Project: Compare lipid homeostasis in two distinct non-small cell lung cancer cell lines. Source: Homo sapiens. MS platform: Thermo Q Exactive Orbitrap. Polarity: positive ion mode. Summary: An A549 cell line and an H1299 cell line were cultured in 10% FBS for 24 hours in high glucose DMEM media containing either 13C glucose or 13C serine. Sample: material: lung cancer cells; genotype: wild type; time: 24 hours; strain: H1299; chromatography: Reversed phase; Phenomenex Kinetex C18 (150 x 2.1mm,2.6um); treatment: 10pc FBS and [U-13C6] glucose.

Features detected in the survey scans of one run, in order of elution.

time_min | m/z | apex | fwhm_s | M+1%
2.18 | 390.9939 | 2.5e5 | 39 | -
2.28 | 281.0512 | 1.2e6 | 54 | 8
2.36 | 508.9909 | 3.3e5 | 59 | -
2.56 | 262.9816 | 4.1e5 | 32 | -
2.66 | 426.9877 | 2.9e5 | 66 | -
2.72 | 344.9845 | 7.3e5 | 81 | -
2.87 | 299.0790 | 4.1e5 | 14 | -
2.93 | 262.9816 | 5.0e5 | 81 | -
2.95 | 299.0791 | 4.4e5 | 16 | 7
2.95 | 300.0613 | 2.4e5 | 129 | -
3.76 | 299.0619 | 1.3e6 | 129 | -
3.76 | 298.0829 | 8.7e5 | 24 | -
3.76 | 299.0790 | 4.8e5 | 64 | -
4.17 | 266.1729 | 1.1e6 | 9 | 13
4.28 | 336.1291 | 3.2e5 | 8 | 12
4.45 | 331.2051 | 8.4e5 | 6 | 16
4.83 | 282.2042 | 1.3e6 | 6 | 15
4.83 | 317.1726 | 5.8e5 | 15 | -
4.86 | 502.1932 | 6.1e5 | 8 | 25
4.86 | 652.3181 | 3.7e5 | 9 | 28
4.97 | 250.1779 | 2.4e5 | 7 | 13
4.98 | 343.1881 | 1.4e6 | 7 | 15
4.98 | 738.3549 | 3.1e5 | 7 | 36
4.99 | 279.0935 | 7.4e5 | 6 | 18
5.00 | 543.1461 | 3.6e5 | 8 | 26
5.00 | 393.2864 | 3.0e5 | 5 | 19
5.00 | 376.2595 | 2.9e5 | 6 | 19
5.01 | 521.1641 | 8.4e5 | 8 | 24
5.02 | 301.1410 | 2.6e5 | 6 | 17
5.07 | 306.2904 | 3.5e5 | 5 | 24
5.09 | 406.2226 | 2.7e5 | 5 | 23
5.10 | 277.1436 | 4.2e5 | 24 | 19
5.11 | 524.3221 | 3.0e5 | 6 | 33
5.12 | 316.1884 | 3.4e5 | 21 | -
5.12 | 530.2245 | 4.6e5 | 9 | -
5.13 | 317.1514 | 4.3e5 | 5 | 15
5.16 | 276.1960 | 8.1e5 | 22 | -
5.16 | 277.2006 | 4.5e5 | 7 | 12
5.24 | 251.0003 | 4.0e5 | 21 | -
5.25 | 327.0083 | 1.5e6 | 21 | 10
5.25 | 331.0022 | 5.1e5 | 19 | 10
5.25 | 252.9974 | 3.0e5 | 19 | 7
5.39 | 359.1644 | 4.2e5 | 5 | 25
5.44 | 337.1048 | 5.9e5 | 9 | 18
5.44 | 315.1229 | 3.5e5 | 7 | 20
5.45 | 260.1681 | 3.5e5 | 6 | 13
5.47 | 494.3116 | 3.5e5 | 5 | 26
5.48 | 269.2113 | 3.1e5 | 31 | 18
5.55 | 524.1632 | 2.4e5 | 11 | -
5.56 | 293.2090 | 8.3e5 | 24 | -
5.56 | 315.1956 | 6.7e5 | 9 | 23
5.56 | 295.2247 | 3.6e5 | 9 | -
5.60 | 271.2269 | 3.9e5 | 19 | -
5.61 | 341.1539 | 5.7e5 | 5 | 22
5.61 | 359.1642 | 5.2e5 | 5 | 27
5.61 | 381.1462 | 4.5e5 | 5 | 26
5.62 | 304.2999 | 3.8e5 | 8 | 24
5.65 | 271.2745 | 8.2e5 | 7 | 17
5.65 | 387.1932 | 5.7e5 | 5 | 24
5.66 | 326.1997 | 8.6e5 | 5 | 16
5.66 | 331.1550 | 4.0e5 | 5 | 14
5.67 | 381.2514 | 3.1e5 | 6 | 21
5.68 | 399.2507 | 1.2e6 | 2 | -
5.68 | 270.3156 | 5.3e5 | 7 | 18
5.70 | 289.1799 | 1.4e6 | 10 | 19
5.72 | 311.1264 | 8.2e5 | 5 | 11
5.74 | 309.2059 | 1.1e6 | 8 | 17
5.75 | 253.2164 | 5.6e5 | 25 | 18
5.79 | 321.1495 | 1.7e6 | 7 | 16
5.79 | 536.3221 | 4.2e5 | 8 | 29
5.80 | 285.2901 | 1.9e6 | 9 | 18
5.80 | 316.1942 | 5.7e5 | 6 | 20
5.81 | 343.1316 | 9.7e5 | 7 | 17
5.85 | 274.2741 | 9.6e5 | 6 | 16
5.86 | 418.2225 | 2.6e5 | 5 | 23
5.86 | 279.1957 | 2.6e5 | 8 | 17
5.89 | 327.0781 | 1.6e6 | 5 | 20
5.89 | 323.2668 | 2.7e5 | 6 | 22
5.90 | 434.3113 | 1.2e6 | 6 | 21
5.91 | 594.1609 | 8.0e5 | 6 | 33
5.91 | 291.1955 | 6.4e5 | 5 | 17
5.91 | 331.1879 | 5.4e5 | 5 | 17
5.91 | 452.8702 | 3.1e5 | 6 | 10
5.91 | 355.1526 | 2.9e5 | 5 | 15
5.92 | 430.8884 | 1.9e6 | 6 | 8
5.92 | 428.8913 | 9.7e5 | 7 | 8
5.92 | 434.8823 | 6.0e5 | 6 | 10
5.94 | 277.1799 | 5.8e5 | 5 | 20
5.94 | 299.1619 | 4.4e5 | 6 | 14
5.96 | 253.2164 | 3.3e5 | 6 | 18
6.00 | 275.2582 | 6.0e5 | 5 | 16
6.00 | 355.2150 | 3.7e5 | 5 | 16
6.00 | 377.1968 | 3.0e5 | 5 | 16
6.01 | 512.4160 | 4.3e5 | 5 | 27
6.01 | 271.1693 | 6.1e5 | 9 | 20
6.02 | 468.3897 | 7.0e5 | 5 | 26
6.02 | 416.2679 | 4.6e5 | 5 | 17
6.02 | 421.2230 | 4.0e5 | 5 | 18
6.03 | 319.2844 | 9.7e5 | 5 | 19
6.03 | 336.3108 | 8.7e5 | 5 | 17
